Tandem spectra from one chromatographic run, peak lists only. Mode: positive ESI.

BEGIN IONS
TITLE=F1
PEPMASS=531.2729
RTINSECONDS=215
531.2732 100
119.0846 36
133.0639 11
397.2016 10
411.1822 7
235.1455 3
263.1296 2
307.1137 2
470.9387 2
413.2719 2
END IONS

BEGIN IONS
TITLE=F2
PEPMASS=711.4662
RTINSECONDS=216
711.4681 100
219.1735 87
694.4355 14
638.3879 8
413.2652 7
414.2652 4
582.3221 3
59.0640 2
709.1885 2
638.3570 2
END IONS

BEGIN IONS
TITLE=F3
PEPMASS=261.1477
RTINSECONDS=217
98.9770 100
99.9799 69
158.9984 37
139.9987 30
201.0741 30
160.0057 24
226.1272 19
219.0542 19
141.0034 15
159.0336 11
END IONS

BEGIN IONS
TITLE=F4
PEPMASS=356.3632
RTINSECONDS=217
59.0617 100
339.3204 35
249.1889 30
298.3094 21
161.0960 14
339.2327 13
339.3058 10
338.3367 10
296.2875 9
255.1257 8
END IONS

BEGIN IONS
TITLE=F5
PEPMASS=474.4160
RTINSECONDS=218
474.4174 100
325.3102 52
439.3365 15
418.2618 8
362.1779 7
457.2847 7
414.2579 6
416.3683 5
362.2034 4
457.1459 4
END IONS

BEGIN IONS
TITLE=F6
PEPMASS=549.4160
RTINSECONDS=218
549.4129 100
540.9003 34
489.2550 13
532.2700 6
133.0854 5
177.1136 4
89.0604 4
317.1069 3
414.7615 3
541.3965 2
END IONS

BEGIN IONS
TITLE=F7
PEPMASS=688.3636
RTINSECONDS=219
688.3655 100
671.3435 56
551.2831 36
391.2902 28
431.2253 25
392.2864 18
549.2659 16
393.2926 14
149.0198 13
653.4839 8
END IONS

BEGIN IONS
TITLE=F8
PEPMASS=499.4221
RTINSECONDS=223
499.4238 100
59.0628 23
439.2916 12
482.4109 5
482.3769 5
458.3263 5
373.9664 5
439.2295 5
398.2835 5
397.3039 5
END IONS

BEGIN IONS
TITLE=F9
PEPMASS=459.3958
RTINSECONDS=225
459.3978 100
301.1389 49
59.0620 30
401.3409 13
442.3762 12
69.0458 8
424.3678 7
88.1116 7
399.3022 6
424.3467 5
END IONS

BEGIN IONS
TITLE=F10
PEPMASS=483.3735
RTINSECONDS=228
483.3764 100
474.8619 63
349.2418 39
340.2071 11
133.0855 9
423.2841 9
466.3571 8
177.1122 7
89.0597 7
348.7212 4
END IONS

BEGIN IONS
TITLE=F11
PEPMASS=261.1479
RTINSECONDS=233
98.9732 100
158.9929 78
160.0348 49
159.0296 42
244.1165 41
141.0047 20
139.9952 20
261.1470 17
178.0674 15
160.0472 14
END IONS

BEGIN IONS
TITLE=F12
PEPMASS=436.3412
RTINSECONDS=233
436.3435 100
391.2857 61
149.0226 50
279.1578 9
167.0323 9
419.3744 4
249.2085 4
377.1331 4
113.1303 3
278.2072 3
END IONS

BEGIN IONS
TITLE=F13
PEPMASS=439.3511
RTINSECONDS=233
439.3552 100
430.8386 35
379.1385 26
398.2981 14
422.3472 12
133.0831 9
422.3051 9
422.3199 9
398.2758 8
378.9731 8
END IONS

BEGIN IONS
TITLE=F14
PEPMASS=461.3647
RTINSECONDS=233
461.3619 100
452.8487 69
133.0856 19
71.0624 16
89.0600 13
177.1141 10
318.1904 8
221.1422 8
444.3310 7
326.6999 6
END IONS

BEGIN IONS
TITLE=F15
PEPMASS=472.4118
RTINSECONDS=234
413.2693 100
472.4085 75
414.2569 23
414.2755 13
59.0649 12
302.1431 9
455.3216 8
455.3818 8
369.3578 7
102.1283 4
END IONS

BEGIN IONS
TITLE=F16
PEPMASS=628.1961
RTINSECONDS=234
371.0997 100
355.0694 85
628.1937 79
445.1207 29
223.0631 24
281.0495 18
266.9968 16
429.0875 16
341.0175 15
297.0806 8
END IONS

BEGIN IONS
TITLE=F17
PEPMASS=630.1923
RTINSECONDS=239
630.1942 100
357.0650 58
373.0993 57
355.0703 41
447.1180 28
371.0982 21
595.1514 20
372.1057 19
223.0641 16
356.0616 13
END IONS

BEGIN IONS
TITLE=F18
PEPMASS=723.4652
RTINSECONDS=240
219.1733 100
706.4454 41
650.3826 6
488.2678 4
184.0734 3
650.3583 3
203.1379 2
594.3188 2
270.1099 2
413.2630 2
END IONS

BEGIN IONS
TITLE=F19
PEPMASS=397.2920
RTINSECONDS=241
397.2914 100
173.0437 29
285.1651 23
155.0280 15
338.3351 9
338.9774 5
59.0614 4
119.0860 4
303.1829 1
221.1188 1
END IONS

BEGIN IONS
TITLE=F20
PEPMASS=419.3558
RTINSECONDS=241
383.3286 100
365.3192 63
419.3588 29
401.3455 23
149.0229 9
355.3401 4
273.2557 4
253.1934 4
384.3286 4
189.1290 4
END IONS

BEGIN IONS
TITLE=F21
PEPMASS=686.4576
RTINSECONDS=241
391.2838 100
279.1565 38
149.0226 32
686.4581 12
205.0848 10
167.0335 7
261.1480 4
408.3033 4
END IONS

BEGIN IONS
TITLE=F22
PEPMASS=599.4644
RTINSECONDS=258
599.4641 100
413.2684 11
555.2578 10
59.0596 8
582.4905 6
564.0768 6
564.4071 4
555.2802 2
END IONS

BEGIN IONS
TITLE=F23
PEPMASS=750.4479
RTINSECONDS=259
750.4495 100
413.2698 14
184.0723 5
732.5410 5
314.1159 2
185.0764 2
732.5840 2
677.4017 1
733.4741 1
532.2876 1
END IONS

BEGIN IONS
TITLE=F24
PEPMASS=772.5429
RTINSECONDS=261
772.5444 100
754.5335 18
184.0720 11
613.4719 1
755.5932 1
754.5853 1
589.4821 1
414.2655 1
413.2617 1
770.0470 1
END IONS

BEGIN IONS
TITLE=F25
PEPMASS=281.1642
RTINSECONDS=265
151.0279 100
150.0257 86
149.0229 54
281.1646 25
207.0901 17
206.0889 8
121.0275 3
205.0862 3
122.0310 3
123.0333 2
END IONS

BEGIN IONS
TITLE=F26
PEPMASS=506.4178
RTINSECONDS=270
506.4183 100
88.1119 72
489.3087 37
377.1848 13
433.2508 12
116.1458 8
360.3206 6
321.1220 5
497.8656 4
489.3989 4
END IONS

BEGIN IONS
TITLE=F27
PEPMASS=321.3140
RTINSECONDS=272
321.3108 100
303.3055 45
219.1723 37
279.2317 30
149.0242 20
279.1432 13
238.1493 12
261.0221 8
95.0838 7
135.1108 6
END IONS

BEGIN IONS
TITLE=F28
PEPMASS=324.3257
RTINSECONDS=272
324.3260 100
149.0229 25
279.1574 22
205.0854 10
282.1795 3
289.1668 3
223.1118 2
279.0949 2
86.0978 1
181.0935 1
END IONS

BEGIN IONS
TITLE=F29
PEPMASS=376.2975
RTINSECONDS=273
376.2939 100
341.3076 93
359.3136 73
256.9678 42
341.2064 28
267.2705 19
359.3437 18
316.0002 15
95.0844 13
293.2126 10
END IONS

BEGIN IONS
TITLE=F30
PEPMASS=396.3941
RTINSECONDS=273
396.3912 100
59.0620 91
338.3406 6
118.1230 4
59.0891 3
END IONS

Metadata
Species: Homo sapiens
Sample: strain: HuH-7_Lok; treatment: BSA-oleate; medium: delipidated serum DMEM; dose: 200 µM oleate for 24 h; genotype: PNPLA3 I148M variant overexpression; material: HuH-7_Lok liver cell line cells
Project: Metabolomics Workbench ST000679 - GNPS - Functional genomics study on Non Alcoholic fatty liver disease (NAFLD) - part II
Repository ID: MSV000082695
